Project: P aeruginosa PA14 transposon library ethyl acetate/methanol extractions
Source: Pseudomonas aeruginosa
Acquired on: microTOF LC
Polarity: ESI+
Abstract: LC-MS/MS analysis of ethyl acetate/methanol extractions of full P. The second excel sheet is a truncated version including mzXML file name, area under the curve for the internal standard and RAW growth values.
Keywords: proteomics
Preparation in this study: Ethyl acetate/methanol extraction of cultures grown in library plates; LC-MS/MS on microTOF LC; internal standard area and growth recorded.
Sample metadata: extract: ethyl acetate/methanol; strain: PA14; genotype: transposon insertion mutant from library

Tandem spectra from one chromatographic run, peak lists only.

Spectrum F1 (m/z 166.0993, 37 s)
77.042(11) 78.045(2) 79.059(1) 91.057(21) 93.073(9) 95.052(18) 102.047(3) 103.058(100) 104.062(11) 105.049(12) 106.054(1) 107.053(3) 118.071(2) 119.079(3) 120.086(78) 121.089(9) 129.047(1) 131.046(2)

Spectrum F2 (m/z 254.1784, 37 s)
98.065(9) 99.070(5) 110.076(5) 125.075(16) 126.073(6) 153.069(8) 154.072(6) 167.122(47) 168.121(23) 193.113(5) 194.135(6) 195.115(100) 196.120(11) 197.111(5) 201.828(7)

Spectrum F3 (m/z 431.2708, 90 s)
86.101(24) 98.988(20) 142.106(13) 146.062(11) 152.117(9) 157.102(24) 169.141(8) 187.146(12) 188.069(18) 189.078(9) 198.133(10) 215.143(28) 217.122(100) 231.140(13) 244.123(5) 283.121(11) 304.156(12) 318.149(11) 332.150(11) 337.039(7) 337.976(13) 354.185(11)

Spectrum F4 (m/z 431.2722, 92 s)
86.101(18) 140.002(10) 146.062(10) 148.072(7) 152.109(7) 187.155(13) 188.069(43) 199.113(17) 203.090(8) 205.097(10) 208.025(11) 214.184(14) 217.014(5) 217.123(100) 218.139(11) 244.090(10) 245.097(10) 257.113(8) 332.154(8) 367.016(9)

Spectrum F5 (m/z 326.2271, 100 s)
70.068(14) 98.064(10) 116.070(9) 128.057(8) 149.136(5) 160.023(4) 172.038(4) 180.081(5) 183.158(12) 196.119(6) 213.124(100) 213.985(3) 214.133(9) 225.075(5) 240.072(4) 248.099(6) 257.085(4) 275.917(5) 279.134(4)

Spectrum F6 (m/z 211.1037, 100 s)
70.070(16) 122.079(6) 130.063(9) 142.068(12) 153.069(6) 154.072(9) 167.132(6) 168.070(100) 168.139(9) 169.073(9) 183.092(20) 183.165(6) 184.089(9) 185.082(7) 195.076(10) 196.066(35) 197.085(9)

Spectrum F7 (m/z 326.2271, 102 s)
70.070(25) 86.098(7) 94.073(6) 98.065(13) 110.076(6) 116.077(5) 120.092(8) 124.078(8) 146.039(5) 155.151(6) 160.040(6) 165.136(7) 182.037(5) 183.151(11) 190.050(6) 195.095(5) 202.010(5) 210.996(6) 211.155(4) 212.136(6) 213.124(100) 214.125(21) 228.098(5) 235.121(5) 279.178(5) 285.077(5) 316.111(7) 321.209(5)

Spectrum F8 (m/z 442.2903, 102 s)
70.070(23) 129.105(6) 133.068(14) 136.077(6) 138.100(7) 146.070(6) 147.068(10) 156.113(6) 159.082(5) 166.063(7) 185.168(24) 188.078(18) 199.104(10) 204.118(6) 212.109(5) 213.091(34) 215.136(11) 217.086(6) 227.097(9) 230.118(100) 231.117(22) 233.073(6) 234.066(7) 244.135(6) 279.135(6) 285.109(7) 325.174(6) 395.184(5)

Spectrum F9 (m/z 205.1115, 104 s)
91.058(12) 104.055(3) 115.059(30) 116.064(12) 117.062(13) 118.069(100) 119.077(4) 126.053(2) 127.057(3) 128.064(4) 129.062(2) 130.070(11) 132.085(31) 133.093(3) 141.063(4) 142.068(19) 143.078(57) 144.083(29) 145.086(8) 146.064(88) 147.059(11) 155.065(7) 159.097(15) 160.085(5) 166.096(3) 170.065(25) 171.066(3) 188.080(6)

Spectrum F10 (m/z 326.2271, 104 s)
70.068(13) 86.101(11) 113.073(4) 116.072(11) 123.065(7) 126.058(13) 167.158(5) 172.049(12) 177.100(6) 181.092(5) 183.158(6) 190.027(15) 195.113(5) 211.089(6) 213.127(100) 214.133(9) 216.135(6) 226.033(5) 229.158(8) 253.115(6) 294.157(6)

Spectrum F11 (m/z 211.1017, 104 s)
114.044(4) 129.076(4) 132.092(3) 140.047(4) 141.064(4) 142.058(3) 145.009(4) 153.070(3) 154.073(4) 168.072(100) 169.080(12) 182.093(4) 183.093(21) 184.103(6) 192.071(4) 193.088(3) 194.117(3) 195.068(5) 196.068(55) 197.066(7)

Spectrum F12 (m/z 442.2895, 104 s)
70.070(14) 86.099(7) 115.095(2) 116.071(3) 133.061(3) 147.078(8) 148.064(3) 169.141(3) 184.116(3) 185.169(11) 188.081(3) 197.140(4) 199.113(3) 201.142(3) 213.093(25) 215.146(2) 229.164(3) 230.117(100) 231.122(7) 233.073(5) 244.133(15) 252.193(2) 313.161(3) 322.090(3) 322.239(3) 349.166(3) 368.337(3) 398.118(3)

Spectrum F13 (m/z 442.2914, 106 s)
70.067(5) 86.101(9) 87.097(2) 116.072(2) 133.063(5) 147.083(3) 155.119(1) 167.085(2) 169.137(2) 173.131(3) 182.123(1) 185.171(6) 186.168(4) 194.090(1) 197.133(2) 201.119(1) 212.111(2) 213.090(27) 214.103(3) 227.108(4) 229.158(2) 230.118(100) 231.119(9) 244.132(16) 246.076(2) 292.138(2) 329.180(3) 440.245(1)

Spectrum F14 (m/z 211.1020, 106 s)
63.941(2) 87.097(2) 139.060(3) 140.047(3) 141.055(3) 142.053(6) 144.066(2) 154.075(4) 155.079(3) 156.064(3) 166.071(3) 167.068(4) 168.071(100) 169.075(29) 170.079(2) 175.125(3) 181.077(9) 182.089(13) 183.097(53) 184.088(7) 192.076(3) 193.074(3) 196.065(62) 197.073(11) 201.069(2)

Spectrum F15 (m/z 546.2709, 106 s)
70.070(12) 71.071(7) 142.089(15) 148.064(15) 157.100(13) 167.091(9) 185.097(27) 186.096(16) 187.111(45) 195.077(9) 199.097(8) 212.099(8) 213.094(7) 215.143(55) 230.119(34) 235.096(48) 243.085(8) 245.081(9) 249.075(7) 253.085(9) 306.016(8) 314.137(8) 316.190(13) 331.163(14) 332.151(100) 333.155(41) 384.087(9) 522.896(10)

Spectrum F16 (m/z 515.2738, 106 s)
87.056(3) 98.027(3) 127.089(3) 141.108(11) 147.065(3) 148.056(5) 155.084(25) 169.099(9) 186.125(32) 187.077(5) 187.133(5) 188.124(4) 205.088(10) 214.123(8) 215.120(3) 229.158(3) 242.142(4) 244.132(6) 245.147(4) 267.116(3) 283.133(3) 284.129(8) 301.993(3) 302.139(100) 303.141(21) 304.141(5) 339.149(3) 498.225(3)

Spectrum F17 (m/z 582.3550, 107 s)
84.084(16) 129.105(82) 167.083(7) 179.039(5) 181.135(5) 193.141(5) 201.088(5) 214.044(5) 215.145(100) 216.138(5) 222.122(9) 223.072(6) 227.271(8) 236.256(7) 240.132(10) 241.133(5) 254.158(5) 257.167(11) 343.240(17) 351.172(12) 352.173(6) 368.196(26) 369.199(6) 391.090(8) 432.204(5) 437.264(6) 465.257(12) 565.319(10)

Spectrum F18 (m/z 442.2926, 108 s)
70.068(7) 72.085(2) 86.098(8) 133.067(4) 147.076(3) 169.134(1) 173.133(2) 185.168(12) 201.133(1) 202.128(1) 212.105(4) 213.092(24) 214.094(4) 227.111(3) 230.119(100) 231.117(10) 232.123(1) 233.074(3) 244.135(7) 329.190(2)

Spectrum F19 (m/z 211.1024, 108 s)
114.091(1) 140.052(1) 142.057(1) 154.081(1) 166.071(2) 167.069(1) 168.072(100) 169.074(15) 170.078(2) 178.051(2) 179.067(1) 181.079(4) 182.088(7) 183.096(40) 184.097(6) 192.067(2) 193.074(1) 196.067(42) 197.069(11) 200.062(1)

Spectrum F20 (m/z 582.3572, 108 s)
84.084(6) 129.105(84) 157.097(7) 179.116(7) 180.076(11) 195.080(9) 199.113(9) 212.097(11) 215.141(100) 216.143(9) 218.129(8) 225.131(10) 227.117(9) 240.137(27) 258.109(9) 326.209(7) 333.165(11) 343.242(10) 344.239(15) 351.174(28) 355.074(7) 368.199(18) 465.256(8) 466.262(9) 483.269(8) 484.253(12) 538.047(11) 564.302(8)

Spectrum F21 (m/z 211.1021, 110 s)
155.079(1) 157.080(1) 166.069(1) 167.064(1) 168.072(100) 169.073(10) 181.082(2) 182.090(5) 183.095(29) 184.101(5) 192.069(5) 193.072(2) 196.066(40) 197.070(7) 198.083(1)

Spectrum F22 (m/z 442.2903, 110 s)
70.067(8) 72.082(2) 86.099(7) 115.094(2) 130.057(6) 133.063(4) 147.077(21) 169.141(3) 173.131(18) 183.146(3) 185.167(11) 186.165(2) 188.080(2) 197.127(3) 201.127(2) 211.141(2) 212.106(3) 213.095(13) 214.100(3) 227.104(16) 229.151(2) 230.117(76) 231.120(12) 232.120(2) 233.071(4) 244.133(100) 245.139(5) 357.215(3)

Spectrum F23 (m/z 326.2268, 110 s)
70.069(19) 75.015(5) 84.081(7) 86.101(9) 87.097(6) 116.073(14) 122.077(5) 132.077(7) 144.050(5) 157.062(5) 166.074(8) 167.165(5) 172.057(10) 178.091(5) 180.053(6) 182.051(6) 190.034(10) 192.026(6) 193.079(7) 196.087(9) 204.109(6) 213.127(100) 215.121(5) 229.158(5) 253.135(5) 287.007(8) 294.157(5) 303.700(6)

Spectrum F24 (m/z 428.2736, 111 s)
70.073(6) 84.049(5) 86.101(3) 110.076(3) 121.093(3) 130.054(8) 143.119(4) 147.078(48) 148.087(10) 150.056(4) 157.133(7) 184.163(3) 186.145(4) 217.115(4) 223.014(3) 227.105(14) 229.125(4) 233.069(4) 236.178(4) 244.133(100) 245.136(9) 246.137(3) 247.126(5) 259.113(4) 314.168(3) 341.183(4) 349.713(5) 357.143(5)

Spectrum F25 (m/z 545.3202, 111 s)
119.088(28) 153.106(13) 167.083(7) 178.059(6) 181.096(5) 186.093(13) 187.094(6) 199.115(9) 212.110(8) 213.096(19) 215.143(89) 216.144(17) 227.107(8) 230.121(100) 231.117(6) 235.101(8) 245.123(6) 286.152(13) 287.138(8) 296.136(10) 298.175(15) 299.185(8) 316.193(35) 317.194(9) 331.164(29) 332.144(7) 419.165(6) 437.220(7)

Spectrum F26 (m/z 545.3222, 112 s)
70.068(5) 84.047(5) 101.075(3) 119.087(27) 153.106(4) 155.087(5) 169.141(7) 178.054(6) 185.091(4) 186.093(5) 195.084(13) 196.075(3) 199.108(9) 202.121(13) 212.106(3) 213.093(6) 215.143(100) 216.147(16) 227.107(4) 230.117(62) 231.118(8) 285.162(9) 298.180(9) 313.160(4) 314.128(5) 316.191(22) 331.163(23) 478.240(4)

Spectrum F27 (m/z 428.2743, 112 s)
70.064(6) 84.049(7) 86.100(20) 87.103(5) 130.053(12) 147.080(57) 148.079(9) 154.097(5) 157.137(17) 183.154(12) 184.150(4) 185.089(5) 187.181(4) 196.138(4) 198.151(5) 199.104(5) 202.110(5) 211.144(10) 215.137(6) 217.129(12) 219.119(5) 227.102(11) 229.165(5) 244.133(100) 245.137(5) 310.874(6) 314.171(12) 400.244(6)

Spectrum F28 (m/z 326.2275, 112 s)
70.069(16) 83.979(5) 86.103(8) 94.066(5) 116.073(11) 120.057(4) 125.074(5) 145.124(6) 148.025(5) 153.141(5) 158.118(5) 162.078(4) 170.062(4) 172.045(7) 175.011(5) 181.055(6) 183.147(16) 190.040(6) 198.125(5) 211.144(10) 213.127(100) 215.133(4) 222.130(4) 228.117(4) 249.095(4) 255.157(5) 306.038(5) 311.110(7)

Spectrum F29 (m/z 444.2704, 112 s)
70.066(9) 71.066(7) 86.097(6) 115.088(6) 116.074(15) 129.112(6) 130.048(6) 147.081(21) 169.140(43) 170.142(14) 173.131(23) 184.063(6) 185.097(9) 185.167(9) 197.132(24) 198.134(13) 199.122(7) 200.139(12) 201.126(11) 213.104(14) 227.106(24) 228.117(13) 229.187(6) 230.119(76) 231.112(20) 244.133(100) 245.135(12) 247.127(6)

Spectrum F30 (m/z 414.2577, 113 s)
70.070(15) 86.101(4) 87.097(4) 99.058(5) 110.076(4) 116.074(10) 129.105(4) 130.052(17) 131.061(4) 136.077(5) 140.145(5) 143.123(8) 144.116(4) 147.080(48) 171.154(10) 181.101(4) 185.163(4) 198.125(4) 201.102(4) 211.153(6) 213.126(55) 214.142(11) 215.139(7) 227.108(21) 228.098(5) 244.134(100) 245.136(22) 261.156(7)

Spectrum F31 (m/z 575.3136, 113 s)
116.068(13) 120.082(19) 126.064(13) 145.062(12) 181.118(11) 185.059(11) 187.111(24) 195.116(12) 199.131(15) 209.102(20) 215.141(12) 216.099(19) 217.137(81) 218.090(10) 220.111(12) 226.120(32) 234.115(10) 245.130(64) 266.158(12) 281.077(12) 307.165(11) 331.162(47) 331.689(11) 333.736(11) 417.189(12) 428.219(100) 429.222(15) 555.245(11)

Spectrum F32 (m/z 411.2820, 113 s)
70.068(8) 86.101(8) 95.064(6) 101.073(4) 106.068(5) 116.074(11) 130.059(8) 136.077(5) 143.119(4) 147.079(15) 155.087(7) 171.158(10) 179.090(5) 182.106(5) 185.094(5) 189.026(5) 201.115(4) 203.108(5) 213.126(100) 214.122(5) 225.085(4) 227.104(10) 241.091(5) 244.020(4) 244.134(69) 245.116(8) 249.105(6) 281.130(4)

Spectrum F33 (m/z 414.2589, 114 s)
70.067(6) 84.049(2) 86.099(7) 87.056(1) 101.070(2) 115.088(3) 116.071(3) 117.072(1) 130.054(13) 143.121(13) 144.123(1) 147.079(51) 148.083(6) 171.149(1) 172.168(1) 195.077(1) 198.116(1) 213.128(28) 214.127(3) 226.123(2) 227.107(21) 228.104(3) 244.134(100) 245.138(9) 298.168(1) 299.197(2) 312.191(3) 353.227(1)

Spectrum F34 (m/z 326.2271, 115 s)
68.046(6) 71.076(6) 86.101(14) 98.069(10) 116.075(20) 118.075(5) 126.060(8) 145.055(6) 146.026(7) 153.133(6) 165.144(6) 166.088(6) 172.047(15) 173.043(7) 180.047(6) 182.037(5) 184.151(7) 190.034(39) 191.038(5) 193.035(6) 211.150(6) 213.126(100) 214.129(8) 229.160(6) 244.180(6) 270.062(8) 273.130(5) 283.154(7)

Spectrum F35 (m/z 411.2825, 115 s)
70.069(7) 72.085(4) 86.102(4) 115.095(4) 116.073(23) 119.046(4) 120.081(5) 130.052(9) 143.123(10) 147.080(27) 148.089(6) 171.159(6) 173.127(4) 175.112(5) 183.142(5) 197.037(6) 197.139(4) 199.166(4) 211.154(5) 213.128(100) 214.134(10) 227.112(10) 233.151(4) 239.116(4) 244.133(85) 245.131(4) 278.188(4) 295.208(5)

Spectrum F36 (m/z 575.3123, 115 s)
115.088(8) 120.086(29) 126.053(7) 128.108(8) 171.087(7) 198.137(10) 199.104(8) 200.118(7) 217.135(42) 218.139(9) 226.124(19) 227.101(7) 231.102(7) 233.054(8) 234.110(13) 244.131(20) 245.130(25) 246.133(10) 247.132(9) 311.156(7) 314.149(10) 323.181(12) 331.179(27) 345.210(7) 389.000(14) 428.219(100) 429.219(8) 430.232(8)

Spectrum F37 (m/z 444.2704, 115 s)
86.101(10) 117.079(10) 147.084(21) 148.080(10) 173.130(43) 180.116(8) 185.173(33) 195.117(8) 196.075(11) 203.108(8) 214.156(9) 215.140(14) 227.111(11) 228.102(11) 230.119(81) 231.100(75) 233.109(8) 239.077(9) 244.133(100) 245.127(15) 246.148(8) 247.052(13) 250.105(9) 263.110(11) 346.146(10) 354.066(9) 358.228(8) 409.118(9)

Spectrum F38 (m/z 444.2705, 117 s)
70.070(9) 84.049(4) 86.101(6) 87.103(4) 110.104(6) 129.976(4) 130.054(10) 147.079(32) 148.079(6) 152.007(4) 156.081(6) 173.132(31) 201.124(4) 215.141(4) 226.128(6) 227.107(24) 228.107(4) 229.128(4) 231.104(16) 232.107(6) 234.086(4) 244.134(100) 245.137(12) 246.137(9) 263.098(4) 309.965(5) 317.109(4) 377.792(5)

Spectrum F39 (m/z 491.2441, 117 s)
120.088(3) 147.076(3) 154.054(3) 164.039(5) 171.077(13) 176.044(5) 181.096(3) 182.050(38) 183.152(5) 199.077(6) 217.070(3) 217.137(7) 218.129(3) 221.066(4) 224.053(3) 229.159(100) 230.158(6) 244.130(9) 245.061(3) 245.134(4) 246.047(4) 261.118(3) 263.075(10) 341.188(8) 342.181(3) 392.191(3) 409.220(3) 427.215(7)

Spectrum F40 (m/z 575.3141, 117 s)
70.067(11) 101.073(17) 120.085(30) 141.105(12) 165.103(12) 187.113(20) 189.087(13) 195.119(11) 198.130(20) 201.139(15) 216.099(24) 217.134(100) 226.117(22) 228.104(12) 244.137(35) 245.129(36) 246.138(16) 268.101(17) 313.140(20) 314.146(14) 325.162(15) 331.162(63) 338.187(12) 341.183(12) 342.182(24) 406.273(18) 428.218(97) 429.220(35)

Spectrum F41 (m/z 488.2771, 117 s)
70.070(6) 98.027(5) 120.083(7) 164.040(8) 166.054(4) 171.083(15) 182.048(32) 183.154(7) 187.077(5) 200.047(5) 212.118(5) 213.150(5) 216.138(5) 217.136(21) 229.159(100) 230.156(7) 235.082(4) 237.060(5) 239.141(5) 244.136(46) 245.136(18) 263.065(6) 266.184(5) 268.117(8) 338.152(5) 341.183(33) 342.192(9) 451.213(5)

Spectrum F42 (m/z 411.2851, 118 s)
70.068(7) 72.084(2) 116.075(16) 171.153(12) 199.150(2) 213.127(100) 214.131(9) 312.186(1)

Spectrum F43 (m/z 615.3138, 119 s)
70.068(2) 129.106(7) 150.059(6) 181.106(3) 195.116(3) 205.096(4) 209.094(7) 222.131(6) 223.112(2) 240.138(17) 241.139(3) 244.130(2) 247.115(100) 248.115(8) 249.111(3) 250.112(2) 268.138(2) 286.148(7) 323.175(3) 333.162(2) 341.182(2) 351.173(6) 358.156(3) 369.182(17) 370.182(4) 376.160(3) 466.234(3) 521.291(2)

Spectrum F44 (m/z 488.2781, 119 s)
70.070(14) 120.087(19) 121.093(11) 126.053(13) 138.070(14) 147.079(36) 182.049(19) 205.094(11) 206.081(12) 212.117(11) 217.134(42) 218.146(11) 221.077(12) 227.086(13) 229.159(82) 233.136(14) 244.136(100) 245.132(57) 247.119(24) 261.131(16) 263.085(13) 279.167(12) 303.146(14) 310.156(15) 323.166(11) 326.129(14) 341.187(100) 342.192(13)

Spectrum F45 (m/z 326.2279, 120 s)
70.067(12) 86.101(19) 98.062(7) 110.083(5) 116.075(33) 118.082(4) 126.038(4) 128.057(4) 130.078(4) 141.052(4) 155.079(4) 172.044(6) 183.157(8) 185.164(9) 190.038(15) 191.053(5) 197.076(4) 211.138(4) 213.127(100) 214.134(16) 215.152(11) 222.127(5) 229.165(5) 244.160(5) 246.146(4) 279.082(4) 295.142(4) 319.099(4)

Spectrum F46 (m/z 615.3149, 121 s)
129.105(18) 183.114(7) 203.108(12) 209.097(14) 213.098(17) 215.138(12) 222.125(7) 229.154(21) 240.132(21) 241.151(8) 247.115(100) 248.122(14) 249.118(8) 258.112(15) 275.135(14) 284.120(7) 323.163(7) 337.203(11) 351.167(11) 352.173(7) 353.159(11) 357.215(7) 369.178(14) 370.174(13) 373.185(14) 385.212(10) 386.167(8) 466.229(8)

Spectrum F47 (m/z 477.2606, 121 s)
70.067(5) 86.095(5) 120.085(8) 124.043(8) 125.046(5) 130.081(5) 132.101(6) 138.055(5) 147.119(5) 150.060(17) 151.064(40) 157.102(34) 168.070(19) 169.075(5) 185.094(6) 199.106(5) 202.074(5) 214.059(22) 215.055(5) 229.158(100) 230.169(14) 237.126(10) 246.126(5) 249.099(19) 312.202(7) 369.218(5) 378.128(23) 421.249(5)

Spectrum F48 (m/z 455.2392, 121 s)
69.070(10) 70.064(8) 84.049(11) 102.057(8) 148.049(12) 152.062(9) 154.073(10) 166.071(10) 167.089(12) 181.137(9) 195.082(15) 197.139(10) 198.116(9) 199.068(9) 209.167(10) 213.102(16) 215.143(100) 216.148(9) 218.082(11) 227.088(9) 229.153(10) 244.131(10) 245.124(26) 265.140(9) 297.127(10) 334.190(11) 339.185(10) 343.152(11)

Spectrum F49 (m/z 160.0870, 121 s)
91.056(24) 104.068(18) 105.053(31) 115.060(22) 117.066(100) 118.068(23) 130.068(67) 142.073(30) 144.039(29) 158.062(21)

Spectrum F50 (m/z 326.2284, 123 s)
70.067(17) 71.071(2) 72.082(3) 81.072(3) 86.099(23) 97.082(2) 98.065(3) 114.044(3) 116.073(18) 146.030(6) 167.157(4) 172.044(3) 174.059(3) 178.034(5) 180.047(4) 180.115(3) 183.151(19) 184.154(4) 185.167(8) 190.034(16) 211.150(3) 213.126(100) 214.130(10) 215.138(12) 225.117(3) 229.160(5) 290.104(3) 316.179(3)

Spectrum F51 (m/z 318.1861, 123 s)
70.070(7) 81.072(7) 84.084(7) 103.046(7) 115.094(7) 120.085(24) 125.076(12) 130.075(7) 136.077(6) 147.114(16) 153.106(8) 158.072(8) 160.077(17) 161.088(9) 181.101(14) 186.099(10) 197.103(6) 200.075(12) 201.115(8) 203.120(11) 227.131(18) 228.126(12) 232.140(7) 244.170(17) 255.127(8) 300.175(100) 301.177(10) 302.957(7)
